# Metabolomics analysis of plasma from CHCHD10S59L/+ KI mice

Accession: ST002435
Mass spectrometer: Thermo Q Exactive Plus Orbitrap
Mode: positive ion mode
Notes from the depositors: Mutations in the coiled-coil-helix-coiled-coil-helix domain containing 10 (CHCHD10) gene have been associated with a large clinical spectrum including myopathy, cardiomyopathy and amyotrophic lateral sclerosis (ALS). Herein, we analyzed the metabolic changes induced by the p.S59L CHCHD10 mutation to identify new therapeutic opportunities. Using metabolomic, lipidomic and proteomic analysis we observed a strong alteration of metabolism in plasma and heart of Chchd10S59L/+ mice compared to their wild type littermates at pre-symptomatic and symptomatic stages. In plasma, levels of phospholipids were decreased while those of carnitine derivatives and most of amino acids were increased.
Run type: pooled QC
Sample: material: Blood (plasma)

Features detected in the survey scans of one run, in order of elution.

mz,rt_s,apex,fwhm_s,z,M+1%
72.938,889,5.7e5,3,-,-
180.990,889,5.6e5,3,-,-
140.996,889,5.3e5,3,-,-
147.131,889,9.7e5,4,-,-
61.041,889,6.6e5,38,-,-
130.102,889,4.9e5,3,-,-
85.085,889,7.6e5,5,-,-
133.098,890,6.4e5,13,-,-
149.117,890,5.0e5,6,-,-
83.061,890,1.1e6,27,-,-
102.055,890,5.5e5,5,-,-
204.135,891,6.6e5,12,-,-
132.066,892,1.7e6,3,-,-
159.969,893,3.0e6,2,-,-
113.964,893,2.2e6,2,-,-
144.982,893,1.0e6,7,-,-
72.938,893,7.4e5,3,-,-
304.892,893,7.2e5,2,-,-
287.890,893,6.9e5,2,-,-
276.897,893,6.6e5,1,-,-
116.972,893,6.1e5,6,-,-
161.970,893,5.0e5,2,-,-
500.840,893,1.2e6,6,-,-
158.962,893,4.9e5,5,-,-
102.055,893,5.7e5,2,-,-
112.979,894,8.4e5,11,-,-
188.140,894,7.7e5,6,1,11
132.066,895,1.9e6,5,-,-
303.884,895,1.5e6,1,-,-
83.061,895,1.4e6,6,-,-
169.978,895,1.1e6,6,-,-
541.867,895,6.7e5,5,-,-
113.964,896,2.1e6,4,-,-
427.096,896,2.7e6,6,1,16
348.022,896,9.2e5,9,-,-
224.012,896,6.3e5,6,-,-
154.991,897,1.3e6,6,-,-
186.981,897,9.3e5,5,-,-
141.984,897,8.4e5,6,-,-
143.959,897,8.1e5,2,-,-
140.996,897,7.7e5,6,-,-
180.990,897,7.6e5,2,-,-
130.967,897,7.4e5,6,-,-
186.957,897,6.7e5,6,-,-
181.989,897,5.8e5,5,-,-
129.959,897,4.9e5,5,-,-
88.076,897,1.2e6,11,-,-
132.102,898,1.1e6,16,-,-
109.077,898,1.8e6,9,-,-
128.071,898,1.9e6,97,-,-
132.066,898,1.8e6,2,-,-
74.097,898,6.0e5,42,-,-
141.959,899,3.6e6,1,-,-
303.884,899,1.5e6,1,-,-
159.969,899,1.3e6,1,-,-
143.959,899,5.8e5,1,-,-
186.957,899,5.7e5,1,-,-
113.964,899,2.5e6,1,-,-
116.972,899,8.5e5,1,-,-
276.897,899,6.9e5,2,-,-
140.996,899,6.6e5,1,-,-
304.892,899,6.6e5,1,-,-
129.959,899,5.1e5,1,-,-
226.013,899,5.1e5,1,-,-
83.061,899,1.2e6,16,-,-
171.090,899,8.6e5,10,-,-
125.071,900,5.2e5,9,-,-
88.040,900,9.7e5,8,-,-
303.884,901,3.3e6,1,-,-
113.964,901,2.7e6,1,-,-
139.988,901,2.7e6,2,1,4
482.830,901,2.4e6,1,1,40
523.856,901,2.3e6,4,1,41
128.951,901,2.0e6,1,-,-
500.840,901,1.6e6,4,1,42
494.813,901,1.1e6,1,-,-
453.786,901,9.2e5,1,-,-
304.893,901,8.8e5,1,-,-
470.813,901,8.7e5,2,-,-
130.967,901,7.9e5,3,-,-
471.797,901,7.5e5,1,-,-
276.897,901,7.4e5,1,-,-
287.890,901,7.2e5,2,-,-
306.893,901,6.8e5,1,-,-
299.913,901,6.7e5,1,-,-
98.962,901,5.9e5,1,-,-
382.928,901,5.0e5,1,-,-
412.138,901,1.0e6,5,-,-
291.156,903,6.3e5,12,-,-
541.867,903,6.1e5,5,-,-
132.066,903,2.2e6,4,-,-
288.156,903,6.1e5,6,-,-
204.148,903,5.2e5,5,-,-
325.249,904,7.5e5,3,-,-
60.045,904,4.9e5,1,-,-
170.118,904,2.2e6,3,1,8
282.280,904,5.7e5,2,1,19
204.154,904,2.9e6,6,1,5
132.066,905,2.3e6,2,-,-
360.250,905,1.5e6,4,1,21
134.045,905,1.0e6,19,-,-
106.087,905,1.4e6,26,-,-
144.066,905,1.3e6,25,-,-
88.076,905,1.2e6,3,-,-
260.172,905,1.1e6,5,1,13
149.101,905,7.0e5,24,-,-
276.193,905,1.2e6,5,1,11
430.185,906,1.0e6,4,1,19
60.045,906,5.4e5,2,-,-
303.734,906,6.7e5,4,-,-
88.040,907,9.1e5,3,-,-
226.084,907,2.9e6,7,1,9
254.078,908,1.0e6,4,1,14
102.055,908,7.0e5,14,-,-
500.840,908,8.2e5,4,1,42
523.856,908,7.7e5,4,-,-
482.829,908,5.6e5,4,-,-
132.066,908,2.7e6,3,-,-
60.045,908,5.0e5,2,-,-
88.076,909,1.1e6,2,-,-
112.979,909,1.2e6,13,-,-
144.066,909,1.3e6,2,-,-
102.055,909,8.8e5,2,-,-
60.045,909,4.8e5,1,-,-
88.040,910,1.0e6,3,-,-
184.170,910,2.9e6,5,1,12
88.076,911,1.3e6,3,-,-
482.829,911,4.8e5,3,-,-
132.066,912,3.0e6,3,-,-
293.231,912,4.9e5,7,-,-
132.066,913,3.1e6,4,-,-
112.979,913,1.1e6,6,-,-
102.055,913,1.1e6,4,-,-
88.040,914,8.6e5,2,-,-
316.084,915,1.4e6,47,-,-
88.076,915,1.1e6,9,-,-
86.061,915,7.8e5,4,-,-
296.106,915,5.7e5,39,-,-
106.087,916,1.4e6,8,-,-
442.185,916,1.0e6,4,1,22
60.045,916,5.4e5,2,-,-
144.066,916,1.1e6,7,-,-
88.040,916,9.2e5,6,-,-
132.066,916,3.5e6,3,1,6
323.182,916,6.6e5,11,-,-
330.132,916,1.6e6,4,-,-
305.135,917,5.2e5,3,-,-
124.087,917,1.9e6,2,-,-
331.054,918,1.6e6,47,-,-
184.109,918,6.8e5,5,-,-
304.162,918,1.8e6,5,1,13
124.087,919,1.6e6,4,-,-
112.979,919,1.3e6,4,-,-
638.102,919,1.0e6,40,-,-
676.049,919,9.2e5,40,-,-
430.185,919,4.9e5,5,-,-
185.024,919,1.6e6,47,-,-
61.041,919,5.8e5,8,-,-
106.087,920,1.3e6,7,-,-
159.077,920,2.4e6,3,-,-
261.040,920,5.7e5,7,-,-
159.077,921,3.0e6,3,-,-
173.092,921,1.3e6,19,-,-
178.085,921,1.1e6,7,-,-
131.082,921,1.7e6,9,-,-
507.126,921,8.7e5,7,-,-
349.057,921,8.0e5,16,-,-
122.097,921,2.1e6,115,-,-
414.999,921,5.3e5,24,-,-
522.090,921,7.1e5,7,-,-
233.045,921,6.6e5,7,-,-
215.034,921,5.4e5,8,-,-
256.061,922,7.7e5,7,-,-
145.097,922,6.3e5,19,-,-
112.979,922,1.4e6,12,-,-
623.138,923,1.7e6,31,-,-
74.061,923,7.1e5,9,-,-
335.039,923,5.0e5,23,-,-
132.066,923,3.0e6,6,-,-
132.102,923,1.2e6,19,-,-
83.061,923,1.1e6,22,-,-
124.087,923,1.1e6,14,-,-
88.040,923,7.8e5,3,-,-
372.072,923,7.0e5,30,-,-
348.013,923,5.9e5,36,-,-
88.076,923,1.1e6,5,-,-
661.085,923,1.0e6,33,-,-
61.041,924,6.2e5,1,-,-
255.945,924,5.5e5,30,-,-
74.061,924,7.2e5,16,-,-
433.009,924,5.6e5,14,-,-
154.005,924,5.6e5,23,-,-
143.997,924,3.6e6,46,-,-
168.016,924,1.0e6,44,-,-
86.061,924,7.5e5,9,-,-
60.045,924,6.4e5,8,-,-
132.066,925,2.9e6,2,-,-
84.082,926,8.7e5,3,-,-
214.918,926,8.5e5,27,-,-
60.045,926,4.8e5,1,-,-
106.087,926,1.3e6,3,-,-
84.082,927,1.2e6,8,1,9
103.124,927,5.5e5,11,-,-
232.929,927,5.3e5,32,-,-
132.066,928,2.9e6,2,-,-
88.076,928,1.1e6,2,-,-
144.102,928,9.3e5,10,1,14
98.097,928,7.4e5,9,1,12
112.076,928,5.9e5,19,-,-
72.082,928,7.4e5,15,-,-
205.119,928,5.2e5,26,-,-
530.764,929,6.3e5,5,-,-
132.066,929,2.9e6,2,-,-
149.101,930,6.4e5,22,-,-
61.041,930,6.0e5,8,-,-
106.087,930,1.4e6,6,-,-
86.061,930,7.1e5,4,-,-
170.118,930,1.3e6,2,-,-
212.105,931,1.6e6,5,-,-
293.046,931,1.0e6,4,-,-
88.076,931,1.3e6,9,-,-
88.040,931,7.4e5,2,-,-
86.061,931,6.6e5,1,-,-
590.429,931,6.0e5,5,-,-
295.719,933,5.9e5,5,-,-
293.047,933,1.3e6,2,-,-
88.040,933,7.5e5,2,-,-
106.087,934,1.3e6,47,-,-
60.045,934,5.4e5,2,-,-
208.040,934,2.2e6,57,-,-
112.979,935,1.2e6,8,-,-
132.066,936,3.0e6,3,-,-
112.076,936,5.8e5,25,-,-
247.093,937,1.3e6,42,-,-
86.061,937,7.4e5,42,-,-
236.096,937,6.4e5,31,-,-
88.040,937,7.0e5,2,-,-
102.056,938,2.2e6,7,-,-
225.124,938,1.5e6,6,1,13
60.045,939,5.9e5,1,-,-
132.066,940,2.7e6,1,-,-
61.041,940,5.7e5,2,-,-
122.097,940,1.8e6,45,-,-
88.076,941,1.2e6,7,-,-
149.101,941,6.3e5,8,-,-
256.095,941,3.4e6,10,-,-
112.979,941,1.1e6,2,-,-
404.176,942,2.8e6,6,1,25
74.061,942,6.5e5,3,-,-
132.066,943,2.1e6,2,-,-
351.014,943,9.9e5,18,-,-
170.118,943,1.9e6,3,1,13
604.445,944,8.8e5,6,1,47
302.726,944,2.0e6,5,2,39
109.077,945,8.6e5,3,-,-
102.056,945,1.5e6,2,-,-
112.979,945,9.4e5,5,-,-
613.161,946,7.4e5,6,1,25
149.101,946,7.2e5,39,-,-
307.084,946,7.8e5,6,-,-
109.077,946,1.1e6,3,1,10
88.040,946,5.6e5,1,-,-
95.061,946,5.4e5,9,-,-
305.135,947,6.8e5,1,-,-
171.090,947,8.7e5,9,-,-
102.056,948,1.3e6,1,-,-
96.069,948,5.8e5,10,-,-
126.103,948,2.0e6,10,-,-
112.979,949,5.6e5,4,-,-
128.071,949,1.7e6,49,-,-
72.082,949,1.5e6,19,-,-
132.066,950,1.1e6,4,-,-
500.840,950,7.0e5,2,1,45
523.856,950,6.6e5,3,1,45
407.754,950,5.9e5,4,2,40
83.061,950,1.1e6,15,-,-
276.156,951,1.4e6,5,1,12
109.077,952,8.4e5,2,-,-
74.097,953,6.5e5,22,-,-
132.066,954,6.6e5,3,-,-
102.056,954,8.7e5,6,-,-
258.111,955,1.7e6,4,1,9
282.280,955,1.4e6,1,1,18
141.959,956,5.8e5,7,-,-
242.116,957,8.0e5,5,1,11
74.097,957,6.6e5,6,1,5
132.066,958,6.3e5,6,-,-
114.092,958,5.3e5,13,-,-
102.056,960,7.2e5,5,-,-
276.156,960,1.1e6,7,1,15
170.118,960,7.8e5,1,1,9
141.959,960,6.5e5,6,-,-
523.856,960,4.9e5,2,1,38
302.726,962,9.0e5,5,2,45
219.135,962,6.1e5,6,-,-
227.114,963,2.6e6,7,-,-
305.135,963,5.9e5,2,-,-
125.987,964,7.5e5,5,-,-
414.154,964,6.2e5,4,1,17
198.089,965,4.8e5,5,1,7
141.959,966,6.6e5,3,-,-
132.066,967,5.0e5,1,-,-
132.066,968,5.7e5,14,-,-
74.097,969,6.5e5,11,-,-
114.092,970,4.8e5,10,-,-
477.345,970,5.1e5,5,1,30
141.959,971,7.4e5,5,-,-
305.135,971,5.1e5,2,-,-
114.092,972,5.1e5,3,-,-
188.176,973,1.9e6,10,1,11
171.150,973,5.7e5,18,-,-
74.097,975,6.1e5,2,-,-
132.077,975,6.1e5,3,-,-
170.118,975,7.9e5,2,1,11
223.989,975,7.8e5,3,-,-
114.067,975,5.0e5,28,-,-
86.061,975,5.9e5,47,-,-
156.077,976,8.2e5,7,1,8
141.959,976,7.3e5,4,-,-
125.987,976,7.2e5,24,-,-
141.959,977,7.4e5,2,-,-
383.735,977,5.7e5,4,2,41
376.728,977,7.1e5,4,-,-
74.097,979,6.2e5,6,-,-
336.088,980,1.2e6,4,-,-
314.183,980,5.3e5,6,1,18
125.000,980,1.4e6,1,-,-
158.154,981,5.3e5,206,-,-
86.097,982,6.2e5,3,-,-
149.024,982,5.0e5,167,-,-
405.636,982,5.1e5,5,-,-
83.061,983,1.1e6,38,-,-
86.097,983,8.0e5,3,-,-
125.000,983,3.4e6,6,-,-
772.319,983,2.0e6,3,1,30
603.114,983,1.7e6,7,-,-
463.329,983,9.1e5,4,1,24
277.084,983,8.2e5,2,-,-
58.065,983,6.2e5,3,-,-
98.985,984,1.5e6,4,-,-
542.174,984,9.9e5,3,2,48
358.036,984,7.6e5,5,-,-
60.082,984,5.3e5,3,-,-
296.067,984,2.5e6,6,-,-
58.066,984,1.2e6,4,-,-
534.188,984,5.8e5,3,-,-
537.196,984,1.5e6,4,1,19
141.959,984,1.1e6,12,-,-
604.119,984,7.0e5,6,-,-
413.623,984,7.0e5,3,-,-
71.074,984,6.1e5,3,-,-
105.111,984,1.7e6,6,-,-
59.074,984,4.9e5,3,-,-
285.071,985,5.7e5,6,-,-
58.066,985,1.2e6,1,-,-
122.097,985,1.9e6,82,1,14
594.119,985,6.6e5,10,-,-
61.041,986,7.0e5,37,-,-
86.097,986,5.9e5,2,-,-
177.124,986,5.8e5,16,-,-
114.092,986,5.9e5,25,-,-
336.088,987,1.4e6,5,-,-
60.045,987,5.3e5,1,-,-
257.999,987,7.0e5,4,-,-
74.061,987,6.9e5,62,-,-
95.061,989,6.4e5,2,-,-
61.041,989,5.5e5,8,-,-
170.093,989,6.5e5,27,1,10
74.097,991,6.8e5,3,-,-
95.061,991,1.3e6,5,1,6
242.079,992,1.1e6,5,1,9
205.119,992,8.8e5,6,1,10
112.076,993,5.7e5,40,1,7
144.983,998,5.7e5,11,-,-
112.076,998,5.7e5,3,-,-
161.129,999,1.4e6,9,1,9
400.138,999,5.0e5,9,1,19
61.041,1000,5.3e5,27,-,-
112.076,1000,5.0e5,5,-,-
303.885,1001,6.6e5,1,-,-
170.118,1001,6.6e5,2,1,11
184.986,1001,5.5e5,2,1,7
132.077,1001,4.9e5,2,-,-
139.988,1001,5.7e5,2,-,-
113.964,1001,4.9e5,5,-,-
114.092,1007,4.9e5,11,-,-
112.076,1010,5.8e5,17,-,-
83.061,1010,1.0e6,25,-,-
365.175,1011,6.7e5,5,1,14
156.150,1015,8.7e5,9,1,12
114.092,1015,5.0e5,5,-,-
223.145,1018,6.6e5,8,1,15
114.092,1022,5.3e5,17,-,-
61.041,1023,5.1e5,1,-,-
176.148,1024,1.2e6,6,1,6
61.041,1024,5.8e5,23,-,-
144.983,1024,5.1e5,46,-,-
141.959,1024,1.1e6,63,-,-
182.986,1025,1.8e6,97,-,-
262.051,1025,8.9e5,8,-,-
